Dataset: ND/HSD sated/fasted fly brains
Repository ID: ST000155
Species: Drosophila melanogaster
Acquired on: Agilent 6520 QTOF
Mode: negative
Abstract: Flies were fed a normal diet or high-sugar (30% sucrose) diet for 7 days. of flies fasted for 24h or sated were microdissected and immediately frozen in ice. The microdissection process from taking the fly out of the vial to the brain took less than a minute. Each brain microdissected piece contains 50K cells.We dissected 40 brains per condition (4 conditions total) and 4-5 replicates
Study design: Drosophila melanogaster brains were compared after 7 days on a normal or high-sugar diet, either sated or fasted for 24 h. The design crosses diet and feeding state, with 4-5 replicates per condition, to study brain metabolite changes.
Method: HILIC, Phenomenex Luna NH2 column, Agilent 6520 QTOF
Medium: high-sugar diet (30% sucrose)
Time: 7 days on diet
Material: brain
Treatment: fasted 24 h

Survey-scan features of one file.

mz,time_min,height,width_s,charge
368.975,12.31,3.1e3,49,-
352.861,12.31,3.1e3,50,-
263.011,12.31,2.4e3,52,-
410.986,12.33,4.2e3,41,-
492.986,12.33,2.1e3,28,-
352.943,12.34,3.1e3,49,-
218.103,12.49,2.7e3,13,-
246.980,12.53,8.8e3,58,-
237.091,12.56,7.7e3,16,1
176.983,12.61,1.2e4,91,-
204.969,12.63,3.7e3,64,-
128.035,12.63,3.3e3,14,-
270.940,12.73,3.0e3,64,-
334.895,12.73,2.6e3,48,-
156.953,12.73,2.5e3,49,-
276.942,12.73,2.3e3,81,-
294.902,12.83,4.6e3,64,-
400.867,12.83,2.2e3,49,-
228.931,12.96,3.4e3,65,-
254.959,12.98,3.2e3,78,-
198.964,12.99,3.5e3,84,-
188.938,13.01,9.4e3,73,-
207.069,13.04,3.3e3,198,-
194.939,13.18,3.5e3,146,-
122.967,13.26,2.7e3,95,-
135.029,13.64,6.2e3,20,1
254.960,13.89,2.2e3,21,-
204.912,13.91,2.8e3,109,-
978.986,14.09,4.6e3,15,2
173.104,14.16,6.8e3,94,1
964.970,14.29,4.4e3,15,2
131.082,14.46,2.3e3,67,-
174.955,15.33,2.6e3,102,-
210.917,15.36,2.4e3,46,-
303.023,15.73,3.3e3,11,-
154.012,15.74,7.0e3,14,-
287.050,15.74,3.6e3,10,1
132.030,15.78,6.0e4,14,1
169.986,15.78,7.6e3,14,-
115.004,15.79,3.4e3,15,-
146.046,15.94,4.6e4,15,1
540.053,15.94,1.1e4,13,1
662.101,15.94,7.0e3,13,1
184.001,15.94,5.6e3,16,-
168.027,15.94,3.6e3,15,-
578.010,15.94,2.3e3,13,1
128.035,15.96,6.0e3,13,1
578.007,15.96,2.3e3,13,1
192.904,16.69,2.3e3,13,-
293.081,16.83,3.4e3,12,1
217.082,16.94,3.5e3,12,1
132.936,17.06,3.5e3,172,-
445.052,17.08,2.8e3,12,1
274.104,17.13,1.0e4,11,1
210.918,17.13,3.2e3,88,-
156.946,17.13,2.4e3,145,-
138.940,17.13,2.2e3,115,-
154.947,17.14,2.3e4,174,-
140.012,17.33,2.8e3,14,-
174.956,17.48,3.0e3,133,-
172.958,17.66,3.1e4,175,-
136.937,17.66,6.2e3,168,-
173.957,17.66,3.7e3,176,-
210.923,17.66,3.1e3,17,-
294.889,17.83,2.2e3,97,-
292.891,17.89,1.0e4,110,-
370.868,17.94,3.4e3,88,-
310.902,18.09,6.4e3,105,-
364.889,18.19,4.4e3,84,-
293.891,18.19,2.6e3,101,-
232.924,18.21,3.0e4,110,-
233.924,18.21,5.9e3,103,-
560.139,18.23,6.2e3,10,1
155.947,18.23,3.0e3,157,-
286.912,18.24,1.2e4,86,-
288.909,18.24,5.6e3,84,1
366.886,18.31,2.6e3,73,-
287.911,18.31,2.5e3,46,-
274.880,18.31,2.3e3,96,-
234.922,18.34,4.3e3,109,1
214.914,18.34,2.3e3,108,-
210.928,18.44,3.8e3,52,-
306.077,18.46,2.6e4,22,1
321.087,18.56,2.4e3,27,1
208.935,18.63,6.9e3,72,-
258.921,18.66,4.4e3,101,-
248.972,18.73,1.0e4,9,-
456.831,18.74,3.4e3,12,1
414.873,18.74,2.7e3,19,-
291.083,18.76,3.4e4,6,1
329.030,18.76,2.5e4,8,1
396.865,18.76,1.1e4,20,1
336.898,18.76,9.9e3,48,1
474.841,18.76,8.8e3,13,1
534.808,18.76,4.7e3,15,1
351.012,18.76,3.1e3,10,1
352.858,18.76,2.7e3,90,-
395.868,18.76,2.6e3,28,-
412.825,18.76,2.4e3,36,-
335.902,18.76,2.4e3,42,-
376.136,18.76,2.2e3,7,-
275.089,18.78,4.3e3,6,-
188.056,18.81,1.5e4,9,1
344.005,18.83,8.8e3,9,1
132.032,18.86,2.7e3,10,-
114.020,18.88,8.5e3,9,-
130.051,18.89,6.3e4,9,1
88.041,18.89,7.7e3,9,-
115.004,18.89,7.5e3,9,-
156.030,18.89,6.3e3,9,-
174.040,18.91,3.6e5,9,1
196.022,18.91,6.6e3,9,-
371.070,18.91,3.3e3,5,-
211.996,18.91,3.3e3,8,-
112.040,18.91,2.5e3,9,-
71.015,18.93,2.7e3,11,-
117.028,19.03,9.4e3,8,1
173.966,19.03,3.7e3,10,-
806.989,19.03,2.8e3,126,-
137.036,19.06,5.1e4,9,-
119.030,19.06,1.5e4,10,-
133.023,19.06,1.1e4,9,1
74.032,19.06,2.6e3,10,-
116.972,19.06,2.3e3,9,-
474.856,19.06,2.2e3,5,-
241.010,19.09,8.6e3,10,-
236.997,19.09,2.5e3,12,-
318.987,19.14,4.6e3,13,-
135.038,19.14,2.7e3,7,-
291.087,19.16,4.0e3,12,-
531.099,19.16,3.7e3,5,-
229.021,19.16,3.4e3,10,-
112.048,19.16,2.1e3,6,-
421.002,19.18,1.0e4,7,-
259.030,19.18,5.8e3,9,1
428.989,19.18,3.1e3,10,-
576.957,19.18,2.2e3,11,1
498.979,19.19,6.3e3,11,1
188.967,19.21,2.3e3,5,-
174.963,19.23,3.4e3,6,-
337.903,19.23,2.3e3,6,-
194.941,19.23,2.2e3,6,-
156.952,19.23,2.2e3,7,-
292.897,19.24,6.5e3,4,-
335.905,19.24,2.9e3,25,-
286.916,19.26,3.0e3,8,-
207.072,19.26,2.8e3,17,-
208.939,19.26,2.4e3,6,-
122.038,19.26,2.1e3,6,-
606.076,19.28,1.6e4,9,1
336.900,19.28,9.6e3,23,-
232.926,19.29,1.3e4,22,-
348.907,19.29,2.6e3,8,1
352.862,19.29,2.3e3,17,-
425.083,19.31,6.8e3,10,1
292.893,19.31,6.7e3,16,1
252.916,19.31,2.6e3,6,-
234.924,19.33,2.5e3,14,-
310.903,19.34,3.1e3,16,-
366.928,19.36,4.5e3,9,1
156.948,19.36,2.4e3,20,-
288.951,19.38,8.3e3,8,1
258.923,19.38,5.2e3,25,-
474.845,19.38,4.6e3,28,-
444.905,19.38,2.2e3,10,1
565.048,19.39,9.5e3,8,1
370.869,19.39,2.4e3,14,-
210.923,19.39,2.3e3,13,-
352.857,19.41,2.1e3,10,-
396.866,19.43,6.5e3,22,1
306.077,19.43,2.3e3,20,-
286.912,19.44,3.4e3,14,-
208.935,19.44,3.0e3,15,-
194.939,19.44,2.6e3,19,-
233.924,19.44,2.5e3,16,-
534.809,19.44,2.2e3,17,1
258.920,19.46,4.6e3,14,-
156.945,19.46,2.4e3,13,-
174.957,19.48,3.8e3,20,-
275.089,19.49,5.3e3,7,1
784.148,19.49,2.1e3,8,1
502.010,19.54,1.7e4,7,1
579.987,19.54,7.5e3,7,1
439.051,19.54,3.5e3,7,-
597.997,19.54,2.2e3,6,1
346.056,19.56,1.6e5,8,1
424.033,19.56,1.6e4,7,1
406.022,19.56,4.4e3,6,-
517.029,19.56,3.5e3,6,-
360.073,19.56,3.4e3,8,-
561.977,19.56,2.5e3,8,1
657.965,19.56,2.4e3,6,1
361.075,19.58,2.9e4,8,-
368.038,19.58,6.7e3,7,1
693.118,19.58,4.2e3,6,1
384.012,19.58,3.4e3,7,-
444.031,19.61,7.5e3,7,1
291.084,19.61,7.5e3,7,-
112.938,19.63,2.5e3,24,-
77.041,19.69,1.9e4,21,1
121.030,19.71,3.2e5,19,1
187.001,19.71,4.1e3,15,1
202.975,19.71,2.3e3,15,-
165.019,19.73,2.8e5,19,1
284.978,19.73,2.6e3,11,-
216.928,19.79,3.6e3,22,-
194.943,19.83,3.0e3,35,-
236.904,19.84,3.1e3,23,-
176.941,19.86,3.5e3,16,-
198.918,19.86,2.2e3,21,-
254.914,19.88,2.5e3,19,-
174.947,19.93,2.7e4,30,-
234.914,19.94,1.1e4,17,1
374.848,19.94,2.3e3,10,-
252.923,19.96,6.0e3,17,-
338.889,19.96,2.5e3,19,1
294.882,19.98,4.1e3,15,-
390.866,19.98,3.6e3,16,1
372.858,19.98,3.2e3,32,1
78.960,19.98,2.3e3,29,-
296.871,19.98,2.1e3,18,-
291.083,19.99,1.1e4,17,1
312.891,19.99,7.8e3,26,1
386.033,20.16,8.5e3,9,1
330.903,20.21,2.1e3,12,-
258.921,20.23,3.7e3,20,-
611.144,20.36,2.7e4,10,1
305.070,20.36,2.9e3,8,2
633.126,20.36,2.8e3,11,1
274.882,20.36,2.3e3,38,-
270.885,20.36,2.2e3,13,-
194.909,20.39,1.2e4,10,-
272.883,20.39,1.1e4,12,-
273.883,20.41,2.8e3,11,-
350.859,20.43,3.7e3,16,-
116.961,20.44,2.3e3,19,-
643.117,20.48,4.8e3,9,1
306.077,20.58,2.4e3,35,1
362.051,20.63,1.9e4,10,1
370.019,20.63,2.1e3,11,-
194.925,20.73,2.7e3,9,-
294.888,20.78,2.2e3,24,-
194.939,21.03,3.1e3,8,-
414.873,21.04,2.1e3,45,-
580.972,21.08,2.9e3,10,1
347.040,21.09,2.8e4,10,1
502.994,21.09,5.4e3,12,1
425.018,21.09,3.3e3,11,-
192.904,21.19,2.2e3,63,-
210.919,21.24,3.0e3,48,-
208.935,21.24,3.0e3,39,-
286.912,21.26,3.4e3,56,-
194.937,21.28,2.9e3,26,-
294.992,21.66,2.4e3,11,-
197.040,21.69,1.1e5,12,1
378.990,21.69,3.4e4,15,1
301.013,21.69,1.5e4,14,1
191.019,21.69,1.4e4,14,1
134.036,21.69,3.5e3,12,-
196.036,21.69,2.9e3,13,-
179.030,21.69,2.4e3,12,-
534.944,21.69,2.4e3,24,1
116.026,21.71,1.8e4,11,-
456.967,21.71,7.0e3,16,1
300.016,21.71,5.1e3,12,-
372.971,21.71,4.7e3,17,-
377.994,21.73,9.6e3,14,-
417.097,21.73,2.3e3,17,1
270.881,21.76,2.3e3,95,-
116.963,21.83,3.1e3,183,-
479.887,22.18,2.2e3,12,1
167.979,22.19,6.0e3,12,-
401.911,22.19,3.9e3,10,1
149.969,22.19,2.5e3,9,-
227.945,22.19,2.4e3,10,-
323.933,22.21,6.4e3,12,-
245.955,22.21,3.9e3,9,1
78.961,22.21,2.3e3,12,-
274.881,22.26,2.7e3,103,-
293.891,22.44,2.3e3,113,-
430.834,22.68,2.2e3,65,-
440.040,22.71,2.6e3,11,-
441.040,22.73,1.2e4,11,-
426.022,22.73,1.0e4,11,1
517.037,22.99,3.2e3,25,1
288.911,22.99,2.1e3,75,-
343.073,23.01,2.6e3,25,-
345.009,23.18,2.7e3,14,-
230.531,23.43,2.9e3,12,-
462.065,23.43,2.4e3,11,-
210.919,23.49,3.7e3,177,-
312.898,23.66,3.4e3,123,-
257.927,23.76,2.3e3,9,-
294.887,23.83,2.8e3,9,-
352.858,23.94,3.8e3,171,-
439.875,24.19,2.3e3,111,-
705.992,24.26,2.3e3,393,1
439.873,24.39,2.4e3,13,-
210.917,24.53,3.5e3,4,-
210.919,25.91,4.6e3,82,-
122.033,25.96,2.7e3,99,-
234.920,26.01,6.1e3,224,-
270.882,26.01,3.8e3,328,-
254.908,26.01,2.2e3,13,-
194.939,26.04,4.5e3,121,-
534.809,26.07,8.5e3,455,-
116.963,26.07,3.2e3,108,-
254.905,26.09,2.1e3,45,-
132.936,26.32,2.9e3,123,-
138.937,26.32,2.5e3,53,-
210.919,26.42,3.9e3,8,-
594.776,26.61,2.6e3,252,-
533.812,26.87,2.4e3,300,-
552.818,26.89,3.1e3,335,-
638.783,26.89,2.2e3,318,-
156.946,26.92,7.0e3,124,-
257.925,26.94,3.9e3,119,-
580.813,26.94,2.2e3,260,-
192.903,26.96,3.0e3,122,-
136.937,26.99,1.9e4,191,-
293.891,26.99,5.4e3,125,-
535.808,26.99,3.7e3,362,-
413.874,26.99,2.2e3,25,-
137.937,26.99,2.2e3,108,-
416.872,26.99,2.1e3,218,-
412.825,27.01,6.0e3,275,1
312.901,27.01,4.5e3,184,-
457.832,27.01,3.2e3,283,-
536.807,27.01,3.0e3,364,-
413.859,27.01,2.4e3,8,-
520.847,27.01,2.1e3,144,-
656.792,27.02,2.7e3,235,-
380.905,27.02,2.6e3,107,-
154.948,27.04,7.4e4,208,-
232.925,27.04,3.4e4,223,-
474.842,27.04,2.2e4,427,1
258.921,27.04,1.4e4,274,-
155.947,27.04,7.9e3,117,-
414.874,27.04,7.6e3,275,1
210.925,27.04,5.2e3,53,-
274.881,27.04,5.1e3,149,1
455.835,27.04,2.1e3,171,-
172.958,27.06,1.0e5,224,-
396.865,27.06,3.1e4,323,1
292.891,27.06,2.5e4,107,-
335.902,27.06,1.2e4,161,-
173.958,27.06,1.1e4,210,-
370.868,27.06,6.6e3,164,1
352.858,27.06,6.2e3,200,1
473.845,27.06,5.0e3,360,-
210.921,27.06,4.6e3,55,-
500.839,27.06,4.3e3,85,-
259.921,27.06,2.8e3,167,-
260.919,27.06,2.1e3,105,-
336.899,27.07,4.8e4,216,1
310.902,27.07,1.1e4,107,1
225.011,27.07,9.0e3,15,2
440.872,27.07,6.3e3,236,1
578.816,27.07,6.0e3,298,1
294.889,27.07,4.9e3,144,-
318.889,27.07,3.7e3,59,-
517.851,27.07,3.6e3,225,-
577.819,27.07,2.9e3,235,-
656.793,27.07,2.8e3,46,1
214.914,27.07,2.7e3,134,-
518.849,27.09,7.0e3,252,1
233.924,27.09,6.0e3,128,-
430.834,27.09,2.9e3,222,-
638.786,27.09,2.1e3,17,-
439.875,27.11,3.1e3,118,-
458.830,27.11,2.5e3,298,-
314.026,27.19,9.9e3,9,2
456.832,27.24,8.0e3,377,-
395.868,27.26,7.3e3,319,-
413.856,27.26,2.2e3,10,-
235.183,27.29,2.2e3,53,-
923.732,27.36,2.6e3,11,3
248.973,27.39,1.8e4,32,1
208.935,27.39,7.7e3,198,-
255.233,27.39,3.9e3,23,1
695.464,27.41,3.0e3,10,1
851.419,27.41,2.3e3,10,1
853.435,27.46,2.8e3,12,1
697.480,27.47,3.2e3,11,1
380.905,27.54,2.2e3,28,-
213.011,27.59,2.1e3,15,2
288.909,27.66,3.3e3,197,-
286.912,27.69,6.8e3,222,-
274.882,27.81,2.8e3,17,-
594.776,27.92,2.1e3,107,-
293.891,28.42,2.2e3,117,-
234.922,28.61,2.9e3,115,-
210.924,28.69,4.0e3,29,-
312.906,28.99,2.4e3,35,1
210.925,29.11,3.5e3,54,1
312.908,29.24,2.1e3,7,-
806.989,29.34,3.2e3,373,-
312.907,29.52,2.2e3,35,-
435.083,29.61,2.1e3,23,1
705.991,29.72,3.1e3,456,-
